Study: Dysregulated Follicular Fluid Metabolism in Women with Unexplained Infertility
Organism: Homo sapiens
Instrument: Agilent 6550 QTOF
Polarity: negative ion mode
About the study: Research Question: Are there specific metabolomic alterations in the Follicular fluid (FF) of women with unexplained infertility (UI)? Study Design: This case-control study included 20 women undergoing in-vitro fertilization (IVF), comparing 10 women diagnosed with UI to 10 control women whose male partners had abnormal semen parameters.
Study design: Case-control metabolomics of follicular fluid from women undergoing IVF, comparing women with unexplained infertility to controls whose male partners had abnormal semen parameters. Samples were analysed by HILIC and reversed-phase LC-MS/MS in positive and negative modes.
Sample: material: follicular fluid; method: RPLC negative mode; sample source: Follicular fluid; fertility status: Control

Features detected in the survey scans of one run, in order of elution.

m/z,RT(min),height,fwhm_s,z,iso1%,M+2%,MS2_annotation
170.8278,0.97,1.3e4,18,-,-,-,
168.8308,0.97,9.2e3,19,-,-,-,
268.7946,1.06,9.8e4,14,-,-,-,
130.8848,1.06,7.1e4,11,-,-,-,
128.8879,1.06,6.7e4,11,-,-,-,
270.7915,1.06,6.3e4,14,-,-,-,
266.7973,1.06,5.8e4,15,-,-,-,
326.7521,1.06,3.0e4,12,-,-,-,
328.7489,1.06,2.4e4,14,-,-,-,
152.8788,1.06,2.1e4,14,-,-,-,
150.8816,1.06,2.0e4,14,-,-,-,
210.8363,1.06,1.9e4,12,-,-,-,
208.8399,1.06,1.5e4,15,-,-,-,
170.9394,1.11,1.9e5,11,1,2,29,
306.9115,1.11,3.0e4,11,-,-,-,
224.9926,1.11,2.7e4,18,-,-,-,
442.8849,1.11,2.5e4,11,-,-,-,
126.9498,1.11,1.8e4,11,-,-,-,
228.8959,1.11,1.6e4,16,-,-,-,
278.8227,1.11,9.9e3,15,-,-,-,
308.9089,1.11,9.8e3,11,-,-,-,
444.8820,1.11,7.8e3,11,-,-,-,
102.9530,1.11,6.9e3,11,-,-,-,
128.9470,1.11,6.0e3,11,-,-,-,
248.9548,1.17,7.6e5,15,1,4,-,
384.9279,1.17,3.1e5,15,1,5,1,
112.9819,1.17,2.5e5,19,1,2,-,
154.9692,1.17,2.1e5,19,1,2,-,
204.9651,1.17,9.7e4,19,-,-,-,
536.8736,1.17,3.2e4,11,-,-,-,
488.9731,1.17,1.6e4,16,-,-,-,
110.9801,1.17,8.5e3,16,-,-,-,
293.0416,1.17,5.8e3,19,-,-,-,
704.7402,1.17,5.4e3,20,-,-,-,
237.0861,1.24,2.0e6,20,1,9,4,
497.1636,1.24,6.4e5,12,1,19,10,
373.0590,1.24,2.9e5,16,1,10,4,
757.2403,1.24,6.6e4,12,-,-,-,
167.0161,1.24,6.6e4,20,-,-,-,
259.0670,1.24,5.4e4,12,-,-,-,
555.1203,1.24,5.0e4,16,1,17,41,
613.0782,1.24,3.5e4,16,1,21,74,
475.1806,1.24,3.5e4,12,-,-,-,
815.1972,1.24,3.2e4,12,-,-,-,
145.0572,1.24,2.4e4,20,-,-,-,
257.0511,1.24,1.9e4,12,-,-,-,
216.0931,1.24,1.6e4,20,-,-,-,
215.0265,1.24,1.6e4,23,-,-,-,
817.1949,1.24,1.6e4,12,-,-,-,
873.1549,1.24,1.5e4,12,-,-,-,
875.1517,1.24,1.2e4,12,-,-,-,
933.1089,1.24,8.6e3,12,-,-,-,
154.0572,1.24,7.8e3,20,-,-,-,
128.0314,1.24,6.9e3,16,-,-,-,
991.0655,1.24,6.4e3,12,-,-,-,
311.0157,1.24,5.9e3,25,-,-,-,
217.0244,1.24,5.6e3,23,-,-,-,
295.0439,1.30,4.3e5,20,1,8,35,
353.0007,1.30,2.8e4,23,1,9,71,
410.9586,1.30,2.1e4,20,-,-,-,
412.9554,1.30,2.0e4,20,1,11,-,
673.0325,1.30,1.9e4,16,-,-,-,
671.0356,1.30,1.7e4,16,1,19,-,
472.9106,1.30,1.3e4,16,-,-,-,
730.9905,1.30,1.2e4,16,-,-,-,
728.9930,1.30,8.7e3,16,1,19,-,
788.9477,1.30,8.6e3,16,-,-,-,
675.0309,1.30,6.9e3,16,-,-,-,
732.9879,1.30,6.5e3,16,-,-,-,
790.9437,1.30,6.3e3,16,-,-,-,
846.9051,1.30,6.0e3,16,-,-,-,
345.0711,1.37,7.6e3,18,-,-,-,
164.0660,1.37,6.0e3,18,-,-,-,
357.0324,1.44,5.6e4,20,1,9,-,
505.1631,1.44,1.4e4,21,1,24,10,
436.9717,1.44,1.2e4,20,-,-,-,
179.0517,1.44,9.7e3,25,1,11,-,
563.1202,1.44,7.0e3,24,1,24,38,
639.0893,1.44,6.3e3,14,-,-,-,
494.9289,1.44,6.1e3,17,-,-,-,
438.9684,1.44,5.6e3,20,-,-,-,
245.0870,1.50,1.8e5,27,1,13,1,
203.0767,1.50,1.4e4,27,1,14,-,
116.0325,1.50,6.5e3,30,-,-,-,
116.0456,1.50,6.5e3,27,-,-,-,
201.0977,1.50,6.2e3,27,1,20,-,
361.0015,1.50,5.9e3,27,-,-,-,
303.0443,1.54,3.5e4,24,1,14,33,
365.0329,1.54,1.3e4,20,1,13,-,
234.8527,1.54,7.1e3,31,-,-,-,
260.8664,1.54,6.9e3,25,-,-,-,
216.9029,1.54,6.9e3,27,-,-,-,
154.9111,1.59,1.1e4,23,-,-,-,
207.0344,1.65,5.5e3,33,1,13,-,
318.0476,1.68,7.9e3,37,1,18,8,
423.0517,1.68,6.9e3,22,1,25,-,
154.9068,1.84,7.3e3,20,-,-,-,
242.0733,1.94,2.7e4,18,1,9,-,
292.0644,1.99,5.6e3,18,1,13,38,
255.8154,2.83,1.1e4,258,-,-,-,
193.8098,3.43,6.9e3,421,-,-,-,
142.0613,3.44,1.3e4,53,-,-,-,
144.8650,3.55,1.1e4,387,-,-,-,
146.8620,3.61,1.0e4,386,-,-,-,
199.7995,4.00,6.6e4,421,-,-,-,
174.8339,4.18,5.8e3,54,1,12,-,
316.1245,4.29,1.0e4,18,1,15,-,
197.8027,4.34,1.5e5,419,-,-,-,
195.8058,4.39,1.2e5,419,-,-,-,
201.7963,4.44,1.4e4,419,-,-,-,
257.8124,4.44,1.1e4,272,1,9,-,
221.8378,4.49,1.2e4,309,-,-,-,
219.8395,4.52,1.6e4,273,-,-,-,
352.0494,4.54,2.6e4,36,-,-,-,
353.0418,4.77,1.8e4,50,1,28,-,
398.0549,5.18,7.6e4,18,1,17,6,
209.1487,5.18,6.8e3,19,1,19,-,
229.9911,5.27,1.3e5,15,1,9,5,
382.0603,5.27,8.9e4,15,1,17,6,
440.0172,5.27,1.2e4,15,-,-,-,
209.9847,5.27,7.0e3,15,-,-,-,
409.1693,5.32,5.5e3,28,1,23,-,
383.1449,5.43,1.3e4,39,1,22,-,
320.0771,5.59,8.6e3,15,1,22,-,
421.1335,5.64,9.8e3,29,1,25,32,
374.2135,5.69,3.0e4,11,1,22,34,
309.1634,5.72,8.4e3,25,1,21,-,
366.0650,5.76,1.6e4,23,1,24,8,
185.8699,5.95,7.4e3,207,-,-,-,
293.1688,5.98,1.0e4,26,1,20,-,
347.2141,5.98,5.8e3,36,1,29,-,
381.1299,6.13,7.9e3,46,-,-,-,
223.8410,6.15,5.6e3,226,-,-,-,
489.2328,6.18,6.1e3,26,1,34,-,
487.2959,6.33,2.9e4,12,1,27,33,
350.0335,6.33,9.2e3,27,1,21,-,
345.1993,6.41,1.4e4,27,1,25,13,
497.2590,6.41,1.0e4,36,1,35,-,
367.1515,6.53,2.4e5,42,1,19,-,
413.1916,6.53,6.0e3,88,1,28,-,
425.1081,6.57,1.3e4,44,1,21,-,
421.1468,6.70,5.6e4,26,1,19,32,
431.1745,6.70,1.3e4,30,1,24,7,
449.1646,6.76,2.0e4,34,1,25,33,
427.1207,6.76,1.6e4,50,1,23,39,
437.1291,6.76,8.6e3,58,1,27,35,
600.3780,6.82,1.2e4,12,1,36,39,
369.1668,6.87,2.9e5,49,1,18,5,
511.2799,6.99,7.4e3,26,1,33,-,
487.2915,7.28,1.4e4,39,1,33,-,
479.2472,7.28,6.2e3,41,-,-,-,
313.2305,7.28,5.9e3,38,1,22,-,
485.2868,7.34,5.1e4,52,-,-,-,
643.2327,7.40,1.9e5,29,1,32,32,
607.2553,7.40,2.6e4,31,1,35,9,
653.2598,7.40,2.0e4,29,1,38,12,C36H40F3N2O4S-
447.1251,7.40,6.6e3,44,-,-,-,
496.2928,7.47,7.8e3,33,-,-,-,
469.2886,7.47,5.9e3,92,1,31,38,
486.2879,7.52,1.3e4,49,-,-,-,
546.2861,7.52,1.1e4,33,1,28,38,
556.3115,7.52,6.5e3,35,1,25,-,
337.2300,7.52,5.9e3,68,1,31,-,
493.3058,7.59,1.2e4,35,1,32,-,
506.2559,7.59,6.1e3,28,1,39,41,
483.2794,7.64,1.3e5,31,1,27,-,
448.2985,7.64,6.3e4,28,1,28,6,
415.2762,7.64,1.8e4,35,1,29,-,
481.2674,7.68,3.5e4,39,1,28,-,
164.8313,7.68,1.3e4,427,-,-,-,
397.1967,7.80,3.5e4,59,1,24,-,
315.2459,7.80,6.6e3,42,1,22,-,
160.8371,7.93,4.0e4,427,-,-,-,
395.1819,7.99,4.8e4,47,1,23,-,
162.8343,7.99,3.8e4,427,-,-,-,
399.2119,7.99,2.7e4,42,1,23,7,
443.2708,7.99,1.8e4,36,1,30,21,
498.2777,7.99,9.8e3,27,-,-,-,
293.2045,8.05,1.8e4,32,1,20,-,
249.1460,8.05,1.8e4,40,1,17,-,
449.2460,8.05,1.2e4,35,-,-,-,
284.2165,8.05,6.1e3,35,-,-,-,
502.2626,8.13,1.5e5,29,1,21,-,
452.2704,8.13,1.3e5,63,1,20,3,
512.2903,8.13,8.0e4,29,1,24,4,
450.2514,8.13,8.5e3,34,1,25,-,
391.2758,8.13,7.9e3,29,-,-,-,
560.2189,8.13,7.5e3,34,1,28,76,
581.2761,8.28,1.8e4,26,1,35,33,
546.2856,8.28,1.1e4,25,-,-,-,
586.2350,8.28,6.1e3,25,-,-,-,
478.2847,8.34,1.2e5,27,-,-,-,
538.3059,8.34,9.4e4,27,1,26,-,
529.2814,8.34,3.6e4,17,-,-,-,
552.2773,8.34,1.7e4,20,1,28,-,
562.3036,8.34,1.1e4,27,1,31,-,
534.2267,8.34,9.4e3,25,1,31,39,
383.2506,8.34,6.9e3,36,1,28,-,
969.5757,8.34,6.5e3,16,-,-,-,
265.1418,8.42,8.8e4,36,1,12,5,
466.2846,8.42,4.0e4,27,1,46,-,
516.2768,8.42,4.0e4,23,1,23,33,
612.2503,8.42,1.6e4,22,-,-,-,
295.2206,8.42,1.1e4,59,1,19,-,
614.2472,8.42,9.7e3,19,1,30,-,
476.2704,8.47,2.8e5,32,1,23,-,
431.3084,8.47,6.1e4,28,1,29,5,
526.3019,8.47,3.5e4,22,1,27,-,
622.2775,8.47,1.0e4,22,1,30,40,
429.2911,8.47,8.5e3,49,1,29,-,
784.4669,8.47,6.1e3,28,1,44,-,
554.2936,8.55,9.3e5,27,1,27,34,
500.2700,8.55,1.3e5,30,1,26,-,
995.5957,8.55,4.3e4,24,1,51,20,
397.2668,8.55,1.7e4,31,1,31,10,
632.3067,8.55,8.7e3,24,1,34,-,
564.3226,8.59,1.1e6,26,1,29,-,
504.3019,8.59,7.5e5,31,1,26,-,
588.3217,8.59,1.8e5,31,1,28,-,
578.2928,8.59,1.5e5,31,1,28,32,
297.1469,8.59,7.0e4,50,1,16,5,
524.2692,8.59,4.3e4,36,1,28,-,
971.5958,8.59,2.8e4,22,1,47,-,
816.4727,8.59,7.8e3,31,1,50,20,
602.2918,8.65,1.5e4,39,1,32,-,
321.2363,8.74,2.2e4,31,1,21,-,
309.1659,8.74,1.0e4,47,1,17,-,
465.2768,8.74,8.7e3,27,-,-,-,
271.2222,8.79,8.5e4,30,1,17,-,
297.2373,8.79,3.4e4,34,1,18,-,
612.3208,8.79,1.9e4,39,1,34,-,
526.2892,8.79,1.5e4,23,1,35,-,
947.5967,8.79,1.2e4,30,1,49,18,
552.3001,8.79,1.2e4,34,1,30,-,
792.4732,8.79,8.8e3,37,1,45,17,
439.2417,8.79,7.2e3,60,1,37,-,
353.1932,8.79,5.6e3,45,-,-,-,
540.3233,8.98,2.4e6,45,1,25,5,
479.2887,8.98,2.7e4,71,-,-,-,
973.6109,8.98,1.2e4,42,1,52,-,
537.3222,8.98,1.1e4,45,-,-,-,
480.3027,9.04,1.7e6,49,1,25,4,
530.2949,9.04,1.4e6,52,1,26,34,
347.2528,9.04,7.1e4,27,1,23,-,
323.2531,9.04,5.2e4,27,1,21,-,
365.2623,9.04,1.4e4,27,1,26,-,
436.2767,9.04,1.1e4,33,-,-,-,
256.2307,9.04,1.0e4,55,-,-,-,
383.2298,9.04,5.7e3,24,-,-,-,
279.2275,9.12,5.5e4,33,1,20,-,
590.3366,9.12,5.0e4,43,1,29,-,
483.3041,9.12,9.7e3,41,-,-,-,
619.2802,9.17,7.1e4,34,1,29,-,
415.3147,9.17,3.5e4,25,1,27,-,
806.4899,9.17,3.1e4,33,1,43,14,
595.2802,9.17,3.0e4,37,1,29,-,
303.2271,9.17,2.0e4,27,1,24,-,
910.6411,9.17,1.1e4,21,1,51,-,
614.3352,9.17,9.8e3,40,1,35,-,
566.3390,9.23,4.9e5,34,1,29,-,
255.2276,9.23,6.0e4,61,-,-,-,
580.3061,9.23,3.7e4,34,1,30,-,
327.2267,9.23,1.5e4,28,1,24,-,
608.3100,9.23,1.2e4,55,1,39,-,
604.3053,9.23,8.8e3,26,1,32,-,
462.2927,9.23,6.3e3,29,-,-,-,
556.3097,9.29,4.5e5,35,1,25,-,
506.3184,9.29,3.4e5,32,1,25,-,
311.1635,9.29,3.2e5,39,1,16,5,
435.3045,9.29,9.7e3,50,-,-,-,
832.5046,9.29,9.4e3,28,1,49,-,
409.2888,9.29,8.7e3,35,1,35,-,
592.2933,9.29,7.0e3,57,-,-,-,
349.2659,9.29,6.3e3,23,-,-,-,
554.3367,9.34,6.7e4,28,1,26,-,
391.2787,9.34,4.8e4,26,1,26,-,
299.2534,9.34,4.1e4,36,1,18,-,
526.3423,9.34,2.9e4,31,1,28,-,
524.3271,9.34,1.6e4,31,1,33,-,
975.6283,9.34,1.4e4,26,1,53,17,
514.2989,9.34,1.2e4,26,1,31,-,
598.2834,9.34,1.2e4,35,1,27,31,
455.3617,9.34,1.2e4,20,1,32,-,
479.3288,9.34,1.1e4,48,-,-,-,
588.2538,9.34,1.1e4,23,1,32,70,
321.2150,9.34,8.5e3,31,-,-,-,
421.2199,9.34,7.6e3,34,-,-,-,
505.3426,9.34,7.0e3,53,-,-,-,
411.3014,9.34,5.6e3,31,-,-,-,
544.3114,9.39,5.1e4,28,1,24,30,
494.3182,9.39,4.1e4,28,1,26,-,
466.3234,9.39,3.2e4,31,1,40,-,
516.3127,9.39,2.8e4,31,1,27,29,
325.2680,9.39,2.5e4,20,1,20,-,
820.5052,9.39,1.6e4,34,1,46,18,
393.2929,9.39,1.1e4,31,1,29,-,
616.3517,9.39,8.8e3,28,1,36,-,
606.3195,9.39,8.7e3,31,1,44,-,
614.2662,9.39,6.3e3,31,-,-,-,
846.5201,9.39,6.0e3,28,1,52,-,
281.2432,9.46,6.4e4,28,1,19,-,
293.1737,9.46,3.0e4,54,1,15,-,
437.3202,9.46,2.9e4,44,1,28,-,
483.3595,9.46,2.7e4,44,1,30,-,
552.3586,9.46,2.3e4,31,1,35,-,
464.3089,9.46,2.1e4,31,-,-,-,
592.3512,9.46,1.6e4,31,1,31,-,
457.3450,9.46,9.0e3,31,1,35,-,
392.3076,9.46,7.6e3,24,-,-,-,
444.0803,9.46,6.3e3,24,-,-,-,
583.3237,9.46,5.8e3,21,-,-,-,
492.3390,9.51,2.1e4,31,1,39,-,
447.3051,9.51,1.4e4,28,1,30,-,
621.2936,9.51,1.3e4,49,1,33,-,
329.2425,9.51,8.9e3,34,1,24,-,
442.0816,9.51,7.0e3,24,-,-,-,
337.1973,9.51,5.6e3,51,-,-,-,
325.1792,9.56,3.6e5,47,1,18,5,
449.3202,9.56,1.8e4,27,1,31,-,
834.5208,9.56,1.5e4,37,1,50,-,
597.2953,9.64,1.8e4,41,-,-,-,
433.2290,9.64,1.7e4,47,1,25,-,
395.3098,9.64,7.3e3,31,-,-,-,
457.2294,9.64,7.1e3,51,1,30,-,
327.2837,9.64,7.0e3,31,-,-,-,
568.3550,9.69,1.8e6,30,1,28,5,
558.3260,9.69,1.5e6,30,1,28,32,
508.3346,9.69,1.1e6,30,1,27,4,
848.5368,9.69,3.4e4,27,1,46,16,
451.3360,9.69,2.6e4,31,1,28,-,
626.3112,9.69,1.5e4,33,1,30,34,
636.3402,9.69,1.3e4,33,1,33,-,
331.2579,9.69,1.0e4,27,-,-,-,
620.3216,9.69,7.7e3,34,-,-,-,
463.3361,9.74,8.1e4,40,-,-,-,
489.3509,9.74,4.8e4,37,1,33,-,
419.3105,9.74,2.5e4,30,1,28,-,
464.3307,9.74,2.4e4,19,-,-,-,
584.3391,9.74,1.5e4,26,1,39,-,
594.3689,9.74,1.5e4,31,1,33,-,
461.3205,9.74,1.5e4,47,-,-,-,
440.3397,9.74,1.2e4,25,-,-,-,
369.3293,9.74,6.9e3,27,-,-,-,
407.3094,9.74,6.1e3,30,-,-,-,
986.6913,9.74,5.7e3,39,1,69,-,
283.2588,9.80,4.8e4,37,1,19,-,
453.3510,9.80,2.2e4,34,1,31,-,
616.2822,9.80,1.6e4,41,1,31,66,
485.3747,9.80,1.5e4,37,1,31,-,
479.2787,9.80,1.4e4,42,-,-,-,
862.5525,9.80,1.1e4,31,1,52,-,
534.3480,9.80,9.1e3,27,-,-,-,
988.7039,9.80,7.6e3,36,1,58,-,
465.3516,9.86,1.1e5,34,1,28,-,
439.3688,9.86,6.6e4,26,1,31,-,
421.3264,9.86,4.3e4,22,1,28,-,
475.3464,9.86,2.5e4,19,1,27,-,
413.3549,9.86,1.1e4,22,-,-,-,
551.3850,9.86,6.9e3,50,-,-,-,
501.3257,9.86,5.6e3,27,-,-,-,
962.7000,9.86,5.5e3,23,1,50,-,
389.3354,9.86,5.5e3,23,-,-,-,
357.2739,9.91,4.6e4,25,1,25,-,
510.3780,9.91,1.3e4,15,-,-,-,
553.3981,9.91,1.2e4,36,-,-,-,
990.7213,9.91,1.1e4,23,1,56,-,
443.3106,9.91,8.5e3,33,1,26,-,
961.4694,9.91,8.1e3,20,1,64,-,
395.3441,9.91,7.4e3,22,-,-,-,
497.3757,9.91,6.8e3,16,-,-,-,
487.3338,9.91,6.6e3,55,-,-,-,
555.4157,9.91,6.4e3,31,-,-,-,
446.0947,9.91,6.4e3,25,-,-,-,
407.3457,9.91,6.2e3,34,-,-,-,
419.3446,9.91,6.0e3,28,-,-,-,
671.2599,9.95,1.0e6,19,1,36,37,
537.4093,9.95,3.0e5,21,1,32,-,
467.3678,9.95,2.6e5,22,1,28,-,
445.3266,9.95,2.3e5,21,1,27,-,
681.2880,9.95,2.1e5,19,1,34,7,
339.1945,9.95,1.9e5,31,1,17,5,
511.3916,9.95,4.4e4,31,1,29,-,
423.3412,9.95,4.1e4,22,1,26,-,
433.3283,9.95,4.0e4,25,1,27,-,
535.3919,9.95,3.8e4,42,-,-,-,
411.3415,9.95,2.9e4,16,1,27,-,
513.4058,9.95,1.9e4,27,1,29,-,
554.3741,9.95,1.4e4,25,-,-,-,
968.6821,9.95,1.2e4,22,1,62,-,
544.3364,9.95,1.2e4,24,-,-,-,
970.6953,9.95,9.4e3,21,1,52,-,
572.3434,9.95,9.2e3,25,-,-,-,
582.3667,9.95,8.6e3,28,-,-,-,
975.4851,9.95,7.8e3,19,1,52,-,
539.4251,10.01,5.2e5,21,1,34,7,
447.3422,10.01,2.0e5,21,1,24,-,
441.3882,10.01,1.4e5,21,1,23,4,
491.3671,10.01,1.1e5,28,1,30,-,
435.3411,10.01,5.6e4,24,1,27,-,
477.3629,10.01,4.2e4,13,1,27,66,
